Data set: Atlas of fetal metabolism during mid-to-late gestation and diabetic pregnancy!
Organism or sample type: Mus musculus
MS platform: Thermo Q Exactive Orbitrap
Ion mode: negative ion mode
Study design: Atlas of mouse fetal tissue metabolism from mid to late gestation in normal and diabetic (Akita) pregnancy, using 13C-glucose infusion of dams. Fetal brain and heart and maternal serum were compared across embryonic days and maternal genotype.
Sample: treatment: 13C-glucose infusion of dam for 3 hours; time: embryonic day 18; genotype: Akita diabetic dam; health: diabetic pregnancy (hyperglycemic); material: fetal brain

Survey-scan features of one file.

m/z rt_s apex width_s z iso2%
218.1130 194 5.4e4 49 - -
218.1109 194 4.3e4 45 - -
436.1123 194 4.2e4 32 - -
254.0788 194 3.9e4 39 - -
182.9792 194 3.7e4 51 - -
459.1938 194 3.4e4 39 - -
281.0880 194 2.7e4 36 - -
261.0425 194 2.2e4 52 - -
184.9680 194 2.1e4 45 - -
166.0600 194 2.0e4 64 - -
218.0580 194 1.9e4 16 - -
704.3895 194 1.5e4 29 - -
401.0537 194 1.4e4 26 - -
264.0898 194 1.4e4 48 - -
195.0317 194 1.2e4 22 - -
103.0132 194 1.2e4 23 - -
215.0659 197 5.5e4 45 1 20
163.0165 197 5.5e4 29 - -
451.1709 197 4.1e4 45 - -
179.0334 197 3.0e4 39 - -
182.0445 197 2.8e4 39 - -
218.0878 197 2.1e4 42 - -
218.0766 197 1.7e4 26 - -
278.0400 197 1.7e4 29 - -
346.0474 197 1.4e4 35 - -
225.0864 197 1.4e4 71 - -
314.1344 197 1.4e4 48 - -
297.9158 197 1.4e4 77 - -
237.0537 197 1.4e4 29 - -
422.0343 197 1.4e4 29 - -
344.0572 197 1.3e4 26 - -
470.0432 197 1.3e4 26 - -
218.0846 197 1.2e4 26 - -
407.1447 197 1.2e4 29 - -
166.0801 197 1.2e4 36 - -
151.0055 197 1.2e4 19 - -
392.0668 200 1.7e5 39 1 -
212.0008 200 1.5e5 19 - -
132.0108 200 7.2e4 35 - -
262.0660 200 6.5e4 42 - -
259.0130 200 6.1e4 48 - -
218.0909 200 6.1e4 52 - -
276.9303 200 5.4e4 157 - -
456.2330 200 3.4e4 35 - -
321.0790 200 3.1e4 45 - -
208.0271 200 3.0e4 26 - -
399.0562 200 2.5e4 39 - -
219.0996 200 2.4e4 45 - -
171.0759 200 1.8e4 138 - -
86.0231 200 1.7e4 106 - -
282.1013 200 1.7e4 32 - -
256.0759 200 1.2e4 23 - -
322.0754 203 1.1e5 45 - -
182.9902 203 9.5e4 29 - -
400.0522 203 8.3e4 39 - -
182.9377 203 8.2e4 22 - -
188.0548 203 7.9e4 42 - -
146.0804 203 4.1e4 45 - -
257.0765 203 3.4e4 32 - -
445.1977 203 2.2e4 39 - -
470.0063 203 1.8e4 90 - -
236.0033 203 1.6e4 74 - -
134.9713 203 1.5e4 90 - -
275.9338 203 1.4e4 87 - -
94.9820 203 1.2e4 45 - -
429.1889 206 9.5e4 45 - -
88.0388 206 7.4e4 61 - -
180.0398 206 4.6e4 42 - -
218.1877 206 4.0e4 45 - -
243.0795 206 2.8e4 48 - -
221.0286 206 2.2e4 26 - -
218.1225 206 2.1e4 29 - -
144.0284 210 5.3e4 48 - -
256.0925 210 3.8e4 38 - -
111.0070 210 3.6e4 45 - -
165.0543 210 2.9e4 32 - -
256.0579 210 2.7e4 45 - -
409.1808 210 2.6e4 22 - -
266.0882 210 2.6e4 39 - -
137.0257 210 2.0e4 151 - -
344.1445 210 1.7e4 51 - -
180.0320 213 1.2e5 48 - -
258.9197 213 6.1e4 163 - -
144.0648 213 4.1e4 51 - -
218.0152 213 3.9e4 29 - -
167.0140 213 2.9e4 26 - -
99.0068 213 2.3e4 13 - -
207.0861 213 1.8e4 29 - -
218.0803 213 1.8e4 35 - -
182.9416 213 1.7e4 80 - -
244.0984 213 1.7e4 55 - -
143.0108 213 1.4e4 84 - -
164.0007 216 2.0e5 29 - -
408.1129 216 6.2e4 29 - -
243.1337 216 4.3e4 71 - -
394.0904 216 4.3e4 23 - -
182.9455 216 3.1e4 55 - -
110.9740 216 2.5e4 23 - -
133.0593 216 1.6e4 29 - -
400.1356 216 1.6e4 26 - -
123.0546 216 1.5e4 84 - -
166.0088 219 7.2e4 20 - -
407.1086 219 3.2e4 20 - -
166.0067 219 3.0e4 26 - -
166.0018 219 2.8e4 23 - -
306.0252 219 2.0e4 13 - -
370.9532 219 1.9e4 26 - -
120.9948 219 1.8e4 38 - -
161.0803 219 1.7e4 48 - -
183.1010 219 1.6e4 16 - -
203.1023 219 1.5e4 26 - -
430.0941 219 1.4e4 20 - -
178.9922 219 1.2e4 13 - -
134.0455 223 2.1e5 51 1 -
187.9983 223 1.4e5 35 - -
79.9553 223 1.1e5 29 - -
377.1039 223 9.2e4 29 1 -
379.0136 223 9.0e4 42 1 -
190.0163 223 7.4e4 42 - -
181.0255 223 6.9e4 45 - -
355.0236 223 5.3e4 23 - -
227.9909 223 3.6e4 32 - -
489.1000 223 2.7e4 16 - -
185.0120 223 2.6e4 35 - -
326.1229 223 2.5e4 42 - -
174.0543 223 2.4e4 29 - -
461.9652 223 2.2e4 16 - -
371.0338 223 2.0e4 29 - -
138.9858 223 2.0e4 109 - -
114.9563 223 1.9e4 277 - -
333.0418 223 1.8e4 16 - -
77.0129 223 1.7e4 122 - -
100.0024 223 1.7e4 35 - -
378.0091 223 1.5e4 13 - -
193.0805 226 9.6e4 45 - -
165.9927 226 9.5e4 32 - -
198.9527 226 8.0e4 179 - -
165.9590 226 6.2e4 42 - -
166.0237 226 5.9e4 38 - -
167.0158 226 5.5e4 26 - -
417.9586 226 3.9e4 32 - -
340.0324 226 3.6e4 45 - -
182.9958 226 3.1e4 45 - -
383.1114 226 2.7e4 26 - -
184.8924 226 2.7e4 64 - -
411.1069 226 2.6e4 48 - -
166.0465 226 2.6e4 23 - -
327.0834 226 2.5e4 39 - -
443.9547 226 2.4e4 16 - -
170.0190 226 2.4e4 38 - -
169.0603 226 2.3e4 55 - -
355.0596 226 2.2e4 26 - -
249.9990 226 2.1e4 29 - -
122.0230 226 1.4e4 68 - -
339.9814 229 2.1e5 35 1 13
182.8975 229 7.9e4 61 - -
166.0095 229 7.1e4 35 - -
105.0451 229 5.5e4 35 - -
166.0754 229 5.5e4 35 - -
147.0645 229 3.6e4 51 - -
357.0957 229 1.7e4 19 - -
298.1043 229 1.2e4 29 - -
216.0862 232 1.4e5 48 - -
182.9548 232 8.9e4 55 - -
163.0383 232 3.9e4 32 - -
202.0706 232 3.3e4 77 - -
203.0310 232 3.0e4 35 - -
251.0772 232 3.0e4 38 - -
150.0213 232 2.5e4 45 - -
392.1366 232 2.4e4 29 - -
400.1592 232 2.2e4 19 - -
215.1274 232 1.4e4 58 - -
178.0162 235 1.4e5 35 - -
182.9349 235 1.2e5 86 - -
91.0376 235 4.8e4 19 - -
250.0741 235 3.5e4 45 - -
199.0373 235 3.0e4 41 - -
74.0227 235 2.7e4 48 - -
139.0496 235 2.0e4 29 - -
124.0056 235 1.9e4 32 - -
181.0737 235 1.3e4 16 - -
147.0434 239 8.6e4 22 - -
338.0352 239 6.3e4 35 - -
166.0415 239 5.9e4 29 - -
462.1705 239 4.6e4 22 - -
292.1388 239 3.8e4 39 - -
400.0898 239 3.6e4 70 - -
142.0492 239 3.6e4 144 - -
210.9846 239 3.5e4 86 - -
258.0778 239 2.4e4 16 - -
248.0526 239 2.4e4 19 - -
220.1454 239 2.3e4 138 - -
224.0914 239 1.2e4 19 - -
90.0355 242 1.7e5 26 - -
89.0098 242 1.6e5 19 - -
89.0183 242 1.5e5 35 - -
350.1075 242 1.0e5 42 1 -
183.0411 242 8.9e4 42 - -
135.0434 242 5.2e4 41 - -
279.0667 242 4.6e4 22 - -
164.0915 242 4.5e4 19 - -
133.0296 242 3.7e4 32 - -
184.9510 242 3.3e4 182 - -
327.0220 242 3.1e4 16 - -
164.0138 242 3.0e4 19 - -
94.9889 242 2.9e4 223 - -
434.1389 242 2.9e4 19 - -
604.0303 242 2.9e4 38 - -
440.0958 242 2.9e4 19 - -
157.0600 242 2.0e4 125 - -
165.0673 242 1.9e4 16 - -
160.0233 242 1.8e4 128 - -
334.0253 242 1.8e4 48 - -
257.9233 242 1.6e4 106 - -
362.9675 242 1.5e4 58 - -
193.0604 245 1.8e5 32 - -
408.1391 245 1.8e5 22 1 -
188.0502 245 1.7e5 26 - -
328.0436 245 1.0e5 35 - -
73.0279 245 9.1e4 90 - -
425.1181 245 7.6e4 29 - -
454.1475 245 4.8e4 29 - -
341.0779 245 4.6e4 22 - -
287.9884 245 4.5e4 35 - -
192.9965 245 3.9e4 32 - -
333.0922 245 3.5e4 26 - -
184.9888 245 3.5e4 54 - -
240.1422 245 2.6e4 93 - -
118.0290 245 2.5e4 19 - -
167.0521 245 2.4e4 168 - -
273.9844 245 2.2e4 32 - -
114.0226 245 2.2e4 13 - -
165.0210 245 2.1e4 29 - -
289.0356 245 2.0e4 29 - -
235.0809 245 1.9e4 26 - -
90.0170 248 2.2e5 22 - -
296.0985 248 1.2e5 38 - -
270.9742 248 1.1e5 35 - -
265.0430 248 9.2e4 26 - -
115.0189 248 8.1e4 29 - -
93.0337 248 7.0e4 19 - -
412.1018 248 6.3e4 19 - -
291.9947 248 6.2e4 35 - -
179.0544 248 5.3e4 22 - -
201.0560 248 4.9e4 32 - -
182.9288 248 3.8e4 117 - -
360.0695 248 3.4e4 32 - -
269.9777 248 3.3e4 29 - -
366.9614 248 3.1e4 29 - -
211.0071 248 3.0e4 16 - -
301.1390 248 2.6e4 86 - -
96.9831 248 2.5e4 175 - -
168.0566 248 2.2e4 226 - -
164.0336 248 2.0e4 51 - -
114.0180 248 1.7e4 128 - -
89.0275 251 2.4e5 19 - -
92.0091 251 2.3e5 22 - -
224.0209 251 1.5e5 16 - -
433.0712 251 1.1e5 32 1 -
92.0568 251 1.1e5 38 - -
90.0342 251 8.4e4 22 - -
404.1288 251 7.2e4 35 - -
435.0872 251 6.8e4 32 - -
233.0824 251 6.7e4 26 - -
110.0343 251 4.1e4 48 - -
305.0351 251 3.6e4 13 - -
145.0125 251 3.4e4 35 - -
244.1176 251 2.7e4 83 - -
260.1279 251 2.5e4 73 - -
236.0925 251 2.4e4 16 - -
290.9905 251 2.0e4 19 - -
185.0433 251 1.9e4 104 - -
71.0122 255 1.5e5 48 - -
182.9548 255 9.1e4 51 - -
239.0386 255 5.7e4 26 - -
192.0653 255 5.4e4 32 - -
413.1657 255 5.0e4 29 - -
481.1912 255 3.6e4 32 - -
267.0585 255 3.4e4 26 - -
336.8969 255 3.1e4 150 - -
281.0346 255 2.8e4 26 - -
425.0110 255 2.4e4 26 - -
80.0101 255 2.4e4 155 - -
327.0429 255 2.0e4 19 - -
184.9346 255 1.6e4 32 - -
230.1130 255 1.4e4 23 - -
89.0283 258 2.3e5 16 - -
288.9846 258 2.0e5 35 - -
223.0378 258 1.2e5 29 - -
94.0484 258 1.1e5 29 - -
174.0391 258 7.1e4 35 - -
188.0596 258 3.8e4 23 - -
99.0070 258 3.6e4 45 - -
379.0987 258 2.9e4 23 - -
149.0542 258 2.4e4 29 - -
160.9477 258 1.9e4 230 - -
157.0114 261 1.1e5 29 - -
226.0819 261 9.2e4 32 1 -
346.1172 261 5.2e4 29 - -
339.0485 261 3.5e4 13 - -
278.0690 261 3.4e4 41 - -
324.0731 261 3.1e4 22 - -
197.0041 261 2.8e4 29 - -
184.0711 261 2.3e4 32 - -
175.0232 261 2.0e4 51 - -
122.0312 261 1.9e4 47 - -
77.0129 261 1.7e4 88 - -
204.9115 261 1.5e4 16 - -
250.1433 261 1.5e4 38 - -
89.0348 264 8.5e4 19 - -
279.0375 264 6.6e4 29 - -
374.1549 264 6.2e4 19 - -
304.0509 264 4.2e4 26 - -
174.0755 264 4.1e4 32 - -
217.0510 264 3.8e4 16 - -
154.9455 264 3.6e4 54 - -
196.0713 264 3.1e4 35 - -
78.9938 264 2.8e4 22 - -
210.0790 264 2.8e4 226 - -
232.9231 264 2.7e4 63 - -
173.9559 264 2.7e4 60 - -
235.0378 264 2.3e4 22 - -
174.9530 264 2.3e4 32 - -
265.1182 264 2.0e4 16 - -
361.1486 264 2.0e4 146 - -
386.1799 264 2.0e4 22 - -
451.1443 264 1.9e4 13 - -
254.2475 264 1.5e4 66 - -
169.0159 267 1.6e5 29 - -
207.0759 267 1.4e5 29 - -
298.0223 267 1.3e5 19 - -
372.1031 267 1.1e5 19 1 -
130.0696 267 8.4e4 16 - -
398.0857 267 4.8e4 16 - -
325.9659 267 4.7e4 22 - -
342.0119 267 2.5e4 19 - -
197.0204 267 2.4e4 32 - -
144.0437 267 2.2e4 19 - -
159.0758 267 1.9e4 26 - -
347.1093 267 1.9e4 29 - -
112.0387 267 1.6e4 130 - -
153.0002 267 1.5e4 16 - -
305.1352 267 1.5e4 26 - -
131.0696 267 1.5e4 41 - -
322.1127 271 8.8e4 29 - -
242.1020 271 3.1e4 152 - -
264.0726 271 2.9e4 19 - -
182.9758 271 2.2e4 140 - -
142.0856 271 2.0e4 57 - -
286.0895 271 1.6e4 19 - -
239.0637 271 1.6e4 16 - -
130.0938 271 1.6e4 25 - -
113.0591 271 1.5e4 41 - -
308.0719 274 1.2e5 19 - -
182.9875 274 1.1e5 83 - -
130.1013 274 8.4e4 13 - -
280.0771 274 7.8e4 19 - -
411.1250 274 7.3e4 32 - -
267.0821 274 6.2e4 19 - -
270.1006 274 5.7e4 29 - -
386.1187 274 4.2e4 38 - -
231.0973 274 3.5e4 35 - -
444.1965 274 2.5e4 22 - -
166.1095 274 2.1e4 217 - -
281.0974 274 2.1e4 25 - -
241.1068 274 2.0e4 32 - -
152.0207 274 1.8e4 22 - -
324.1646 274 1.5e4 22 - -
172.0963 274 1.5e4 26 - -
235.9522 277 1.7e5 19 - -
160.0962 277 1.3e5 35 - -
236.0034 277 1.2e5 32 - -
146.9643 277 9.7e4 13 - -
130.0683 277 6.2e4 25 - -
184.9663 277 5.9e4 66 - -
348.0895 277 5.0e4 28 - -
130.0896 277 4.1e4 32 - -
99.0070 277 4.0e4 32 - -
273.0750 277 3.8e4 16 - -
150.0155 277 3.8e4 25 - -
182.9735 277 3.5e4 161 - -
205.0891 277 2.8e4 54 - -
339.1212 277 2.7e4 32 - -
185.0264 277 2.7e4 155 - -
447.2073 277 2.2e4 32 - -
130.0922 277 2.2e4 25 - -
283.0874 277 2.2e4 13 - -
253.0303 277 2.2e4 25 - -
132.0470 277 2.1e4 32 - -
142.9944 277 2.1e4 38 - -
300.1185 277 2.1e4 19 - -
201.1116 277 2.1e4 32 - -
418.1812 277 2.0e4 35 - -
236.9517 277 1.9e4 13 - -
95.0035 277 1.8e4 85 - -
128.0723 277 1.7e4 19 - -
158.1169 280 9.7e4 32 - -
183.0276 280 8.0e4 35 - -
176.0549 280 7.1e4 32 - -
131.0437 280 6.4e4 32 - -
